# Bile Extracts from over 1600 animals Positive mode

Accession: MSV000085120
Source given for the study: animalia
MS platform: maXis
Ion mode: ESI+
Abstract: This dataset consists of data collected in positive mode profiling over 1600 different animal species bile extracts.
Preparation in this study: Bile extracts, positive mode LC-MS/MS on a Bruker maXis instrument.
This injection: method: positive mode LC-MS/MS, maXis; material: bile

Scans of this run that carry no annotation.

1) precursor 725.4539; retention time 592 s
peak_mz,RelativeIntensity
589.3774,3
589.4797,36
590.4813,13
591.4865,3
685.3282,8
685.4351,100
686.2564,2
686.3240,3
686.4413,47
687.4350,6

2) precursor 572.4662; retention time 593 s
peak_mz,RelativeIntensity
137.0592,33
161.0954,16
163.0776,20
203.1075,90
204.1121,13
205.1217,100
206.1279,36
485.3661,28
570.4812,13
572.4614,16

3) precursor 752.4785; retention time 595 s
peak_mz,RelativeIntensity
158.9640,4
495.2733,6
551.3008,4
607.3817,7
615.4954,100
616.4979,44
617.4951,10
685.4179,6
749.5554,5
750.5414,4

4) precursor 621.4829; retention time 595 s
peak_mz,RelativeIntensity
415.9776,21
475.9930,27
477.9907,68
540.0089,100
558.0064,66
589.4307,49
589.4675,77
590.4768,57
619.5259,27
621.4904,83

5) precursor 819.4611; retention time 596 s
peak_mz,RelativeIntensity
158.9644,100
226.9512,57
589.4719,4
615.4722,12
615.5099,15
616.4653,8
616.5055,8
618.5076,4
685.4417,5
816.5078,4

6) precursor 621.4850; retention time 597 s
peak_mz,RelativeIntensity
393.9671,38
413.9786,34
539.9888,71
540.0157,94
558.0110,31
589.4653,100
590.4592,50
618.5106,40
619.5186,46
621.4824,64

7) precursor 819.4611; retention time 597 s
peak_mz,RelativeIntensity
158.9155,5
158.9650,100
216.1309,5
226.9497,52
369.3399,6
590.5156,4
615.5030,18
616.4623,6
619.5525,4
815.6026,6

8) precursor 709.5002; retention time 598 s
peak_mz,RelativeIntensity
495.2635,10
551.3266,13
577.4814,8
607.4137,10
641.4430,14
641.5099,100
642.5087,39
643.4718,7
643.5164,8
706.5420,14

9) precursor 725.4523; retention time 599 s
peak_mz,RelativeIntensity
158.9606,3
589.4745,37
590.4838,12
591.4733,4
685.4341,100
686.3345,5
686.4425,43
687.4397,11
703.4446,4
723.5328,4

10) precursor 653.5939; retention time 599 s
peak_mz,RelativeIntensity
371.2522,6
398.3163,8
585.4955,5
589.3455,7
589.4356,16
589.4839,38
651.4439,4
651.5206,6
651.6630,6
653.5917,100

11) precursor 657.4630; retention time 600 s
peak_mz,RelativeIntensity
589.3625,8
589.4741,100
590.4807,61
591.4119,7
591.4799,30
653.5853,8
654.5724,43
655.4785,14
655.5316,14
655.5814,11

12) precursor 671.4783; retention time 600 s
peak_mz,RelativeIntensity
325.2123,5
392.2985,4
603.3538,6
603.4041,9
603.4879,100
604.2936,3
604.4932,33
605.5023,13
615.4744,4
668.4870,3

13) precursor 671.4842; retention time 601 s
peak_mz,RelativeIntensity
327.2200,4
389.2880,5
603.3881,7
603.4930,100
604.3627,6
604.4993,43
605.5053,15
606.5273,4
668.5648,4
669.5278,4

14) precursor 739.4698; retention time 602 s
peak_mz,RelativeIntensity
200.9554,11
226.9554,7
325.2076,10
327.2342,10
603.4956,100
604.3939,9
604.4982,56
605.4911,16
615.5029,16
737.5696,32

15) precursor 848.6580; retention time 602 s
peak_mz,RelativeIntensity
158.9641,16
162.1304,4
216.9167,8
218.9213,5
226.9479,26
389.2118,4
615.5128,5
641.5101,6
846.6066,4
848.6563,100

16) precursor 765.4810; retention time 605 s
peak_mz,RelativeIntensity
218.9216,10
226.9520,31
244.0533,8
629.5126,100
630.4619,13
630.5140,45
631.5312,12
761.6882,17
762.6779,24
763.5925,27

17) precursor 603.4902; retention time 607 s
peak_mz,RelativeIntensity
226.9537,11
235.0969,11
240.2306,13
277.1640,12
325.2167,16
464.9478,11
600.5143,16
601.4717,10
601.5550,10
603.4840,100

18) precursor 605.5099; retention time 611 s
peak_mz,RelativeIntensity
137.0567,1
200.9516,7
277.1770,2
295.1858,2
327.1906,1
327.2205,1
336.9246,1
603.4568,2
603.5063,3
605.5092,100

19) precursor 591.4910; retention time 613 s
peak_mz,RelativeIntensity
589.4058,8
589.4543,12
591.4928,100

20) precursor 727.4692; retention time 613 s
peak_mz,RelativeIntensity
158.9623,10
301.2161,3
591.3511,3
591.4965,100
592.4944,49
593.4837,9
593.5200,6
685.4392,15
686.4394,10
687.4612,4

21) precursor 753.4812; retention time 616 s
peak_mz,RelativeIntensity
158.9619,6
308.2110,3
495.2547,2
617.3120,3
617.4163,12
617.5103,100
618.4432,7
618.5161,38
619.5204,11
620.5291,3

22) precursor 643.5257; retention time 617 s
peak_mz,RelativeIntensity
205.1996,4
613.5204,5
641.5025,7
643.5272,100

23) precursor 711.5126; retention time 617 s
peak_mz,RelativeIntensity
327.2253,6
328.2412,2
643.3024,2
643.3573,2
643.5237,100
644.3553,1
644.5324,43
645.5334,12
708.5503,3
709.1504,2

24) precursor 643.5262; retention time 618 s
peak_mz,RelativeIntensity
245.2236,2
257.2182,3
305.2462,2
316.2672,4
357.2401,3
363.2869,3
640.5480,3
641.2665,2
641.5024,3
643.5264,100

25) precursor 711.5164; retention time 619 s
peak_mz,RelativeIntensity
327.2146,3
328.2136,1
643.3524,3
643.5271,100
644.3745,1
644.5325,41
645.5336,13
646.4636,1
646.5388,2

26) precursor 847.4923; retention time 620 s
peak_mz,RelativeIntensity
158.9655,100
226.9514,84
279.0854,18
297.0692,11
297.0974,14
643.5080,30
644.5203,10
845.4792,11
845.5907,18
845.6161,24

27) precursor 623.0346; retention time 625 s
peak_mz,RelativeIntensity
247.9378,13
393.9748,23
413.9684,17
415.9677,15
455.9896,17
475.9644,22
477.9940,37
540.0022,89
558.0182,18
623.0370,100

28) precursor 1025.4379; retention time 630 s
peak_mz,RelativeIntensity
158.9628,14
226.9520,100
228.9524,3
270.9698,2
294.9386,11
362.9287,10
380.1948,2
430.9096,3
844.6075,2

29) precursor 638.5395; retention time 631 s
peak_mz,RelativeIntensity
158.9615,13
176.0755,6
226.9451,11
274.1371,5
299.1161,6
358.3099,7
359.3047,5
636.5109,7
638.5472,100

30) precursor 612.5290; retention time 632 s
peak_mz,RelativeIntensity
134.9992,10
183.1436,4
200.9543,5
226.1740,4
226.9517,4
283.2680,4
610.1308,5
610.4901,6
612.5260,100
